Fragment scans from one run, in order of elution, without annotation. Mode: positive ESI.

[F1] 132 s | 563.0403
538.0066:5 516.5908:6 494.9297:7 448.5350:11 431.0241:5 392.9548:6 374.6837:7 369.9039:5 358.2477:6 326.9867:6 313.0178:5 311.9296:5 311.0285:14 295.0905:6 294.9497:6 294.0164:9 293.0146:100 220.8948:5 211.9963:7 193.0098:7 171.1168:6 168.0678:10

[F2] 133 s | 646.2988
644.0066:41 562.3133:14 561.3293:71 543.3195:17 484.7462:18 484.2467:39 430.2358:12 366.1398:31 347.1880:19 337.1051:27 329.1826:27 216.0997:25 215.1460:12 205.0891:17 204.0880:100 188.1018:13 187.1456:27 186.0789:69 144.0650:23 138.0540:28 126.0543:49 96.0436:16

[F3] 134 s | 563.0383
557.2767:8 512.6008:8 481.0062:9 471.3291:11 424.9493:6 391.4751:6 387.9869:9 376.9656:9 363.0104:11 337.1053:11 317.1623:9 312.0615:6 311.0233:9 295.0154:14 294.0056:16 293.0139:100 291.1191:6 283.0588:9 274.0517:7 273.0299:7 213.1260:6 85.0313:8

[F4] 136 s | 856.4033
856.3947:11 776.3538:20 775.9260:10 775.3634:13 767.3861:13 710.1793:10 694.3307:26 582.3347:14 581.3026:14 383.2315:18 366.1351:56 326.0860:14 215.1423:43 205.0914:12 204.0885:100 199.1196:16 186.0751:71 181.0976:21 169.1000:11 168.0653:22 138.0551:15 126.0558:67

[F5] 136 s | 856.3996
776.3592:11 775.3727:24 694.8416:20 694.3536:19 622.0451:9 582.3089:9 581.3391:13 519.0931:8 367.1930:12 367.1409:10 366.1405:94 365.9566:10 215.1395:33 211.0351:8 205.0939:8 204.0888:100 186.0780:42 186.0446:12 168.0717:18 144.0674:8 138.0554:21 126.0563:24

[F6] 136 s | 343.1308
343.1323:100 341.1506:8 333.2106:8 319.9301:9 312.8988:7 302.0641:6 283.1176:6 268.9239:6 267.0549:6 255.0583:6 244.1734:10 229.1247:6 228.0870:5 215.0219:10 214.9400:6 198.9783:9 179.0171:6 171.0845:9 163.0752:53 163.0550:6 155.0513:5 116.0713:5

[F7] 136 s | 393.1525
393.1558:100 377.3492:9 375.1364:18 361.1227:6 344.1136:7 308.7214:8 301.1139:12 300.1087:38 274.1228:7 268.0805:17 266.0478:8 256.0398:11 246.0999:8 240.0923:15 240.0664:9 231.1058:7 226.0808:13 225.0707:7 218.1051:8 217.0927:17 216.0874:29 185.0759:9

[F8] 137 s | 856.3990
775.3697:9 771.8434:10 767.3928:10 724.3422:10 694.8544:19 694.3602:18 674.9496:13 582.3669:9 581.3260:16 549.0776:11 367.1465:9 366.1401:83 366.0938:15 353.0369:10 215.1423:43 204.0883:100 186.0744:34 181.0980:14 171.1163:10 144.0674:26 143.9915:10 138.0570:17

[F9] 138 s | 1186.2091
1184.2172:12 1132.8541:14 1132.1748:24 1131.8186:15 1077.8674:12 1023.8214:16 1010.4747:14 996.1779:13 762.9792:13 569.3577:11 543.1584:11 433.8877:13 379.2450:12 367.1385:17 366.1418:68 366.1085:18 328.1501:16 204.0893:100 186.0748:62 168.0651:12 144.0679:30 138.0588:16

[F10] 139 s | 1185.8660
1132.5256:16 1105.9878:8 971.6103:11 955.8082:9 838.2604:9 496.2946:10 416.2397:7 415.2264:13 398.9395:8 367.1494:16 366.1415:100 314.1691:30 246.1268:10 217.1217:8 206.1000:8 204.0871:82 199.1835:11 186.0759:49 180.0775:8 174.0382:9 144.0656:13 126.0571:13

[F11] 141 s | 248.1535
248.1536:100 240.1384:9 230.2048:5 229.2026:42 227.1488:6 226.0948:15 225.0918:87 212.1748:7 210.0666:3 203.2253:4 197.0961:3 182.0747:4 178.0775:4 156.1231:3 155.1182:21 131.0506:2 129.1394:5 120.0568:7 119.0495:7 112.1106:13 91.0542:3 84.0798:3

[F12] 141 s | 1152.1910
1098.8336:19 1098.1521:9 1097.8131:10 1058.0846:10 1044.5325:12 1044.4636:9 1044.1552:11 1003.4266:11 985.2051:15 746.7697:10 733.2703:10 682.0601:9 497.2010:10 367.1432:12 366.1381:100 213.1268:24 205.0935:10 204.0877:69 186.0775:44 167.0299:10 144.0653:16 126.0564:17

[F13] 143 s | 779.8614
698.8279:10 617.8134:13 617.3179:30 608.2897:8 603.1931:11 496.2341:8 495.3038:20 491.1334:7 431.2159:23 397.2420:10 386.2285:11 367.1419:9 366.1441:33 298.1763:21 205.0898:8 204.0875:100 199.1097:24 186.0747:38 168.0647:13 144.0687:12 126.0543:18 80.0515:8

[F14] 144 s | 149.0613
149.0597:100 140.0737:12 140.0381:8 132.0003:6 121.0639:9 116.0039:6 105.0329:14 105.0119:6

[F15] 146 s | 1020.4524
1020.4529:100 875.3930:9 874.3958:26 694.8553:8 671.3268:24 671.2520:10 605.2582:10 542.0393:7 505.2061:8 504.2062:10 441.1878:8 402.1829:11 371.1938:8 301.1297:23 284.1038:10 273.1346:11 270.1358:7 256.1104:9 213.1242:31 204.0886:16 186.0768:8 169.0754:8

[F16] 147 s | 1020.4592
1020.4513:100 969.3438:11 928.5103:10 875.3973:11 874.3851:14 773.6950:9 672.3157:9 671.3112:26 568.3282:9 556.2517:11 504.2025:10 438.2068:9 384.1710:13 371.1887:20 366.1409:15 301.1338:10 284.0978:8 274.1352:10 273.1390:20 256.1243:9 213.1223:74 204.0977:12

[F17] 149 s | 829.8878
781.9036:10 750.3356:8 749.3514:7 694.3622:8 668.3198:13 667.8370:18 632.3204:7 622.0402:11 566.2920:10 532.2542:13 398.2448:10 366.1359:39 298.1768:22 276.9976:9 204.0875:100 197.1437:10 186.0762:38 183.1122:7 176.9862:7 144.0650:14 138.0587:7 126.0506:19

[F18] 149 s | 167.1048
167.1046:84 162.0069:9 151.0078:3 143.9964:30 133.0223:6 125.9863:24 125.9655:5 125.0895:7 124.0853:26 124.0459:5 120.9814:8 117.0522:6 108.9995:4 108.0041:6 105.0339:5 102.9731:10 84.9603:100

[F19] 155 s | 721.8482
608.4659:12 560.2925:18 559.7922:28 444.1421:11 397.2468:28 389.9296:13 384.4661:13 367.1530:16 366.1457:45 317.2088:17 316.1905:19 298.1787:23 298.0815:11 219.1365:13 205.0894:18 204.0882:100 187.0777:14 186.0772:34 149.1382:12 144.0664:25 126.0593:17 91.0366:16

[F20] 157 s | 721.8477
713.4287:13 712.4092:13 640.8279:11 560.7986:10 560.3008:20 559.7993:32 397.2464:11 369.2532:9 367.1611:9 366.1458:40 317.1936:8 316.1890:10 298.1810:20 205.0913:7 204.0864:100 199.1071:18 186.0800:31 171.1127:8 145.0656:6 144.0652:21 138.0555:19 126.0550:18

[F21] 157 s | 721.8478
712.4230:19 596.5291:8 560.8035:9 560.2977:35 559.7964:37 481.0592:8 367.1523:13 366.1415:37 316.1863:18 298.1715:21 205.0915:14 204.0883:100 201.1337:8 199.1144:12 187.0764:11 186.0781:40 186.0394:8 168.0692:20 144.0606:20 138.0545:35 126.0567:38 96.0460:9

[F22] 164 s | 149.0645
132.0037:61 128.0517:100 115.0366:81 105.0342:47 90.9716:61

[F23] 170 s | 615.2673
613.3414:100 613.2811:15 612.2655:8 588.5482:9 561.9422:9 516.2761:10 511.6750:14 511.5808:9 500.3250:9 469.1568:9 452.5390:12 373.9726:12 348.2552:9 334.0814:10 301.1422:15 290.9310:11 204.0856:13 197.1345:9 186.0773:12 162.9622:10 126.0596:9 85.0299:8

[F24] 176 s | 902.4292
822.2935:9 821.8969:9 741.3633:10 544.3171:19 532.2750:15 413.2212:15 367.1412:11 366.1414:75 358.1269:9 345.0454:8 327.1638:8 300.1734:10 299.1768:13 279.1286:8 205.0883:16 204.0862:100 199.1104:10 186.0756:56 181.0991:8 169.1363:22 138.0606:19 126.0536:14

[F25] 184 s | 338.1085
338.1051:100 336.1946:10 324.0021:12 316.8996:13 292.1025:10 278.0973:8 268.0135:10 263.2163:10 246.0110:9 245.0459:10 196.1239:11 183.0850:36 182.0808:66 182.0431:8 166.0861:10 165.0781:12 164.1088:11 164.0720:36 161.0635:8 136.0734:27 124.0753:20 122.0888:9

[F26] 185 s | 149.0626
132.0024:62 128.0052:35 126.0607:39 112.9551:33 105.0326:100 98.9997:44 97.9868:42 97.0067:26

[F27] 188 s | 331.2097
331.2059:100 329.1906:9 319.0942:11 285.9408:7 281.0721:6 277.1171:7 245.0693:6 241.0585:13 233.8626:9 231.9887:6 214.9243:6 208.1017:6 207.0984:7 185.1346:7 166.0729:6 157.0196:6 150.0632:6 149.0599:65 145.0716:6 119.0879:9 98.9549:5 86.0688:8

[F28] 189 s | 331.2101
331.2086:100 329.2501:2 329.1989:11 329.0651:2 319.1924:2 315.1117:3 311.0550:2 304.9803:3 291.1723:2 273.1455:2 273.1158:2 247.0517:2 245.0686:2 240.0908:2 181.1255:2 177.0549:2 177.0070:2 172.0979:2 153.0890:2 151.0917:2 150.0612:2 149.0599:38

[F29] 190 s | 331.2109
331.2092:100 329.1967:10 329.1422:2 329.0845:2 313.1946:1 313.1366:3 290.8835:2 290.1031:1 289.9242:1 281.0760:1 275.2007:3 273.0825:3 272.0545:1 262.0086:2 255.1870:2 222.9254:1 207.0320:2 188.0914:2 165.0969:1 149.0596:18 143.0817:1 135.1194:1

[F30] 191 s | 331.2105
331.2090:100 329.1909:6 324.1667:2 312.1774:2 296.2175:2 289.6832:3 282.1009:2 276.1353:3 264.9376:2 255.1073:2 243.1650:2 242.0670:2 231.9963:2 230.9973:2 227.1283:2 218.0987:2 211.9777:2 187.0025:2 176.8934:2 149.0598:28 117.0691:2 105.0455:2

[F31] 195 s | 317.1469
310.0019:7 301.1602:14 299.1330:14 273.1541:6 268.0598:9 246.9540:6 238.0368:7 229.1137:6 229.0732:7 224.0781:6 194.0848:12 194.0586:10 183.0596:7 177.0802:7 166.0874:13 149.9882:8 149.0615:100 148.0704:9 140.9957:6 140.0654:6 110.9734:6 102.0592:8

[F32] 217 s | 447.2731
447.2722:100 431.2622:6 426.7667:6 421.7280:5 403.2159:8 398.4456:6 386.2641:7 383.1790:6 380.3898:5 380.1849:5 376.2242:6 330.0919:5 315.9654:7 295.9391:4 265.0808:5 252.0318:5 242.9756:5 220.9958:4 194.0446:6 163.1143:5 126.0981:5 108.0880:5

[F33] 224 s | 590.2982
467.2419:4 466.2326:4 345.1722:3 344.1697:24 343.1660:100 211.1230:4 164.0706:4

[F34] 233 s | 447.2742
447.2777:100 445.2323:9 437.6955:9 400.0946:11 387.6628:9 379.9012:11 367.1118:11 362.0066:11 355.0770:10 353.1348:10 346.1949:14 343.0487:8 332.0417:12 327.0517:9 307.1678:7 288.0055:10 273.1841:16 254.1938:7 206.0582:9 170.0924:8 149.1336:8 132.9690:11

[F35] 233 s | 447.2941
440.7142:48 418.0737:44 413.2884:100 390.2303:62 352.1451:48 344.1180:54 342.7245:52 324.1309:48 323.6551:52 298.1109:48 265.1461:44 256.0840:46 249.0201:46 245.9592:46 235.0485:65 216.0219:46 195.9664:52 189.0037:44 167.0224:46 160.9015:42 147.0037:48 142.0477:44

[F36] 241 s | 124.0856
124.0877:100 109.0359:10 99.9482:5 96.0797:11

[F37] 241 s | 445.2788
445.2765:100 443.2844:8 443.2436:9 442.8970:7 442.2542:10 418.1566:9 412.2161:7 404.1971:11 367.0774:7 338.9666:7 312.0922:9 295.0933:7 219.0363:9 205.0783:9 199.1003:7 180.1032:7 161.0142:7 153.0918:7 145.0150:9 141.0637:8 140.0660:8 80.9444:8

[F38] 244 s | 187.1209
187.1230:100 181.9501:7 177.0941:9 177.0183:5 176.9456:9 168.9517:7 168.0982:7 163.0804:8 163.0033:7 160.0088:5 159.0054:6 147.9366:6 146.9615:7 140.0749:15 138.0677:6 126.1376:5 125.9899:8 121.0660:7 107.0515:5 104.9648:6 98.9854:8

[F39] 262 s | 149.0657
139.0726:39 126.9737:30 105.9628:35 105.0319:100 80.9470:52

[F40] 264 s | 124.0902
124.0875:100 112.0357:4 84.9566:7

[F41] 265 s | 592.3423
590.3046:8 589.3082:9 541.1333:4 512.1691:4 469.2528:4 468.2766:4 468.2362:9 467.2345:10 466.2354:12 465.2236:10 464.2280:14 373.3800:4 346.2150:4 345.1717:6 344.1715:31 343.1662:100 303.1748:9 303.1420:4 301.1524:4 211.1215:4 210.1199:4 180.1026:4

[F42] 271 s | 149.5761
138.9900:43 133.1142:57 128.0192:62 105.0351:100 99.0054:43 77.0385:38

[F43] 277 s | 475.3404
475.3349:100 447.2443:11 434.0852:10 428.9982:9 427.2296:9 423.3024:8 417.9645:8 417.2627:14 409.4048:12 388.9343:8 381.3208:8 381.1656:12 337.2476:11 326.0157:12 238.9726:8 219.0174:8 197.0248:11 164.9250:9 162.9184:9 136.0873:11 127.1013:14 120.0271:9

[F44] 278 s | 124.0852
124.0876:100 95.0830:11 83.0619:7

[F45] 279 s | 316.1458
303.1684:35 299.1410:12 282.2765:8 258.0634:27 256.2835:10 251.1179:8 241.0588:7 240.0579:21 222.0397:10 214.0704:8 181.1019:15 180.1035:100 178.0532:8 168.0341:7 150.0617:21 149.0604:74 145.0350:7 124.0733:12 123.1157:15 120.0805:9 106.9719:7 105.0356:12

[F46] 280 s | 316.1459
303.1718:25 288.3108:3 258.0656:16 242.0724:5 241.0585:5 240.0563:18 225.0729:5 224.0622:5 222.0430:17 205.0350:4 204.0344:8 196.0641:8 181.1074:15 180.1036:100 180.0702:9 178.0530:5 166.0847:9 162.0947:4 149.0607:48 138.0903:9 124.0765:4 120.0808:5

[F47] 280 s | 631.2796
631.2813:100 629.2549:9 509.2219:11 508.2000:6 506.2009:15 452.1827:10 401.1383:8 386.1412:5 365.1376:70 359.1262:8 348.1310:7 347.1308:45 329.1160:7 303.1698:16 254.0723:15 240.0523:10 236.0572:8 223.0487:6 204.0331:7 181.1036:6 180.1057:13 155.9999:5

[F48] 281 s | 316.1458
316.1495:6 304.1707:5 303.1699:23 259.0685:3 258.0728:6 243.0756:4 242.0733:6 241.0570:4 240.0556:31 222.0428:13 214.0769:6 208.0636:3 206.0522:4 204.0341:9 196.0614:5 181.1088:4 180.1028:100 166.0870:5 149.0605:32 138.0944:6 124.0762:17 120.0821:7

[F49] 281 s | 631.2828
631.2803:100 546.1453:6 509.2256:11 508.2122:16 506.1912:9 402.1331:7 383.1283:8 377.1462:6 366.1395:12 365.1368:42 359.1227:12 348.1359:19 347.1326:53 329.1216:18 303.1693:11 254.0717:9 242.0679:6 240.0533:12 236.0586:7 222.0442:9 218.0500:8 180.1034:12

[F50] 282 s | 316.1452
304.1930:4 303.1698:25 303.1283:3 259.0656:4 258.0660:18 256.2627:4 242.0694:5 240.0550:21 238.1702:4 228.0505:6 222.0422:5 206.0496:4 204.0341:4 196.0646:11 181.1055:9 180.1031:100 166.0859:6 149.0601:44 134.0984:6 125.0804:3 124.0755:14 120.0798:4

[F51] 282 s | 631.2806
631.2833:100 629.2620:12 561.7909:7 508.2131:11 506.1898:11 453.2041:7 452.1937:13 403.1380:6 400.1329:9 377.1418:10 365.1418:32 359.1264:6 348.1290:18 347.1295:34 329.1215:11 303.1719:7 299.1372:7 258.0622:8 254.0654:8 240.0561:9 236.0613:7 222.0488:9

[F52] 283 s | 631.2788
631.2800:100 546.5950:10 526.2433:11 508.2246:13 506.2015:10 473.1887:11 459.3389:13 416.2989:10 401.1408:19 400.1223:17 377.1489:15 365.1401:44 363.1287:10 356.1299:15 347.1299:51 329.1484:11 329.1154:14 303.1703:23 284.1288:10 272.0806:14 187.0662:11 180.1061:25

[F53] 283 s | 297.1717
291.1764:8 270.1428:8 266.1952:7 256.1452:9 254.1119:6 235.1276:14 194.1152:7 180.1031:39 179.0918:10 172.0867:10 169.1403:9 167.0930:8 166.0872:100 162.0924:7 155.0715:6 154.0771:43 136.0725:7 131.0740:27 126.0912:19 121.0918:7 108.0825:8 106.0641:7

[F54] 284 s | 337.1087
337.1055:100 330.1295:2 317.1375:2 316.1448:14 315.1374:1 304.1753:2 303.1712:14 301.1646:1 258.0567:1 254.2113:1 253.1757:1 240.0569:2 240.0174:1 236.0002:1 231.1868:2 225.0565:1 181.1072:3 180.1031:17 180.0546:1 149.0670:1 109.0669:1 96.0722:1

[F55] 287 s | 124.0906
124.0872:100 102.0385:6 98.0702:2 84.9606:8 83.0613:4 82.0265:4

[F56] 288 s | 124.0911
99.9531:100

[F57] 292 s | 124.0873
124.0870:100 124.0432:9 123.0908:6 123.0572:11

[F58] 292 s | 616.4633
540.0133:46 475.9878:46 455.9731:34 411.9920:32 395.9688:42 393.9714:32 331.9533:42 313.1435:40 289.9471:71 288.9377:42 287.9276:31 267.9399:43 264.9283:31 247.9318:46 246.9192:58 245.9380:100 243.9433:46 204.9726:55 202.0870:39 175.1315:52 131.0726:37 117.0910:68

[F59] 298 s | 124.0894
124.0869:100 84.9568:4 79.0194:3

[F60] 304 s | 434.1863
434.1838:7 416.2184:13 415.2154:31 367.1495:5 300.1117:6 282.1474:4 281.1370:16 147.0649:8 135.0809:42 133.0651:3 133.0331:2 129.0552:5 120.0880:15 119.0856:100 119.0628:4 111.0463:2 107.0845:6

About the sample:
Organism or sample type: Homo sapiens
MS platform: impact
Preparation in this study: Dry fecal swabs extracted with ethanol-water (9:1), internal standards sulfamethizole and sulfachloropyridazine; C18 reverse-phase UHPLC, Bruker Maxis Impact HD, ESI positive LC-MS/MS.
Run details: material: feces; time: day 18; method: C18 reverse phase, ESI positive, Maxis Impact HD; extract: ethanol-water (9:1); clinical group: healthy
Dataset: Malawi Legume Study
Tags: Stool, metabolomics
Repository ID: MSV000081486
